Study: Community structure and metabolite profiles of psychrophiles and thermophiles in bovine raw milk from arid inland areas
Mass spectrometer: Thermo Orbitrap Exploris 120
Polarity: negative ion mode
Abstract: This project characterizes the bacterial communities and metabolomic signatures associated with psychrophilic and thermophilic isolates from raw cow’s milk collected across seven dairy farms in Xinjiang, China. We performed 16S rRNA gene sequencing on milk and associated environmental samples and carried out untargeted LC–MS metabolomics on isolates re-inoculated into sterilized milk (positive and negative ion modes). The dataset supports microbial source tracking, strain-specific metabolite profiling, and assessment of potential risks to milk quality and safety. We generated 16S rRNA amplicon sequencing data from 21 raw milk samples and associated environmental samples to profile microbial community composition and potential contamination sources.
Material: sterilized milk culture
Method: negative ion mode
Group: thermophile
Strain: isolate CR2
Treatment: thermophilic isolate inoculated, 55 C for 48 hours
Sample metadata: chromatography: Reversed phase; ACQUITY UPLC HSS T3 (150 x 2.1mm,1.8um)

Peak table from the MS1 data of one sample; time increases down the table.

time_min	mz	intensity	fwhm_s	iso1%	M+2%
0.82	435.0450	1.0e5	2	-	-
0.82	197.0670	6.0e4	2	-	-
0.82	349.0724	4.3e4	2	-	-
0.82	177.0408	1.8e5	4	-	-
0.82	316.0891	1.8e5	1	-	-
0.82	445.0737	1.7e5	1	-	-
0.82	499.1722	7.7e4	1	-	-
0.82	317.0651	6.2e4	2	-	-
0.82	152.0026	5.6e4	1	-	-
0.82	327.0938	3.3e4	2	-	-
0.82	228.0551	2.3e5	2	-	-
0.82	547.1703	1.9e5	1	-	-
0.82	515.1625	1.3e5	1	-	-
0.82	272.0629	1.2e5	2	-	-
0.82	283.0303	1.1e5	2	-	-
0.82	283.0788	1.1e5	1	-	-
0.82	385.0994	7.9e4	4	-	-
0.82	159.0302	7.1e4	2	-	-
0.82	287.0545	6.9e4	1	-	-
0.82	477.0846	6.5e4	1	-	-
0.82	259.0595	6.0e4	2	-	-
0.82	513.0618	5.8e4	1	-	-
0.82	591.0783	4.4e4	2	-	-
0.82	185.0224	3.5e4	2	-	-
0.83	168.0340	2.8e5	2	-	-
0.83	523.0904	1.6e5	2	-	-
0.83	122.0250	1.6e5	3	-	-
0.83	147.0666	1.4e5	2	-	-
0.83	339.1107	1.1e5	2	-	-
0.83	187.0615	9.7e4	2	-	-
0.83	613.0598	4.6e4	2	-	-
0.83	327.1304	4.6e4	1	-	-
0.83	146.9662	4.2e4	1	-	-
0.83	167.0352	3.5e4	2	-	-
0.83	545.0715	3.5e4	2	-	-
0.83	355.1254	1.9e4	2	-	-
0.83	269.0883	1.2e5	2	-	-
0.83	196.9108	9.5e4	2	-	-
0.83	364.0937	7.9e4	1	-	-
0.83	424.0324	6.3e4	1	-	-
